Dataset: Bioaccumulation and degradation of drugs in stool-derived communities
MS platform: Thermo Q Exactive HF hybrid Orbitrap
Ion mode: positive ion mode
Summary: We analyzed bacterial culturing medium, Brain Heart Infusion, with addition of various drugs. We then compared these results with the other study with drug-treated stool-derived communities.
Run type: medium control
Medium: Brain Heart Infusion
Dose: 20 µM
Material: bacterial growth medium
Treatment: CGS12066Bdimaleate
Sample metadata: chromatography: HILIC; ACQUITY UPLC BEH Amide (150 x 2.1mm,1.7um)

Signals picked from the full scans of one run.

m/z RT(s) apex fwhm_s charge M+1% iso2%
287.197 34 7.2e6 2 1 15 -
110.060 34 3.5e7 9 1 7 -
326.966 34 7.5e6 3 - - -
256.960 35 6.3e7 7 1 5 8
144.988 35 2.6e7 4 - - -
157.027 35 5.0e6 2 - - -
254.965 35 4.8e6 6 - - -
79.022 35 5.0e9 2 1 3 7
80.021 36 5.1e7 7 - - -
157.035 36 8.8e8 5 1 4 9
158.035 36 1.5e7 5 - - -
79.022 36 5.7e9 4 1 2 -
63.998 36 2.9e7 6 - - -
61.011 36 2.2e7 7 - - -
120.048 37 1.1e7 9 - - -
82.021 37 8.6e6 7 - - -
123.056 38 8.5e7 4 1 7 -
183.113 38 5.9e6 7 - - -
79.022 39 4.2e9 3 1 2 8
273.950 40 5.5e6 4 - - -
261.124 40 2.1e7 3 1 17 -
182.129 41 5.4e6 5 - - -
199.108 41 7.6e6 4 - - -
218.139 41 4.8e6 6 1 10 -
126.055 42 8.4e6 5 - - -
169.097 42 6.5e6 5 1 11 -
155.082 42 7.1e6 4 - - -
79.022 43 1.5e9 1 1 2 -
86.060 43 2.6e7 2 1 4 -
146.081 43 1.8e7 2 1 7 -
369.109 43 7.4e6 4 1 16 -
80.025 44 2.8e7 3 - - -
335.148 45 1.4e9 4 1 18 1
168.078 45 2.1e7 4 2 21 -
83.786 45 1.7e7 4 - - -
83.787 45 1.1e7 4 - - -
193.170 45 9.2e6 6 1 12 -
278.090 45 8.8e6 4 1 15 -
79.022 46 5.7e8 4 - - -
179.154 46 1.3e7 6 1 13 -
141.959 46 7.8e6 16 - - -
314.208 47 7.3e6 5 1 20 -
110.020 47 5.4e6 10 - - -
182.985 48 2.7e7 16 1 5 -
213.139 48 7.4e6 6 1 17 9
140.071 48 6.5e6 10 1 9 -
81.017 49 1.3e7 5 - - -
165.139 49 2.2e7 6 1 11 -
191.154 50 8.7e6 5 1 13 -
293.113 50 7.3e6 4 - - -
83.787 50 6.2e6 4 - - -
335.129 50 5.4e6 3 - - -
199.123 51 9.4e6 7 1 15 -
124.087 51 6.5e6 11 - - -
250.116 51 6.9e6 5 1 10 -
157.097 52 5.2e6 5 - - -
228.134 52 5.4e7 6 1 10 1
211.108 52 1.1e7 6 1 10 -
185.092 52 7.1e6 4 1 10 -
298.097 53 8.4e7 6 1 11 4
151.123 53 3.8e7 6 1 10 -
88.113 53 5.3e6 11 - - -
213.123 53 6.7e6 7 1 11 -
79.022 53 9.4e7 5 - - -
243.134 54 9.0e6 6 1 12 -
124.087 54 7.3e6 6 - - -
309.132 54 4.7e6 4 1 15 -
185.107 55 1.0e7 6 1 13 -
262.119 55 5.6e6 6 - - -
186.076 56 6.3e6 6 - - -
61.040 56 5.1e6 5 - - -
183.092 57 6.2e6 4 - - -
79.022 57 6.2e7 3 - - -
220.118 57 5.7e7 4 1 10 1
242.100 58 6.6e6 4 1 10 -
242.150 59 6.7e7 9 1 8 2
199.108 59 3.5e7 7 1 10 1
225.124 59 1.2e7 10 1 12 -
124.087 59 7.3e6 2 - - -
88.112 59 5.3e6 2 - - -
264.132 60 1.3e7 9 1 13 -
255.006 60 5.2e6 5 1 10 13
79.022 61 6.0e7 5 - - -
132.102 61 2.2e7 11 1 6 -
411.261 61 2.2e7 8 1 22 -
175.108 61 1.2e7 5 1 7 -
185.092 61 1.2e7 7 - - -
86.097 61 7.1e6 10 1 6 -
276.134 62 6.5e6 9 1 18 -
214.119 62 1.2e7 7 1 10 -
124.040 63 3.6e7 5 1 6 -
330.203 63 1.1e7 12 - - -
427.255 63 8.9e6 9 1 21 4
215.139 63 5.1e6 8 1 9 8
102.128 64 1.2e7 25 1 6 -
140.082 64 8.8e6 7 - - -
124.087 64 7.9e6 7 - - -
227.103 65 3.7e7 4 1 10 1
209.092 65 8.2e6 8 1 10 -
79.022 66 4.9e7 3 - - -
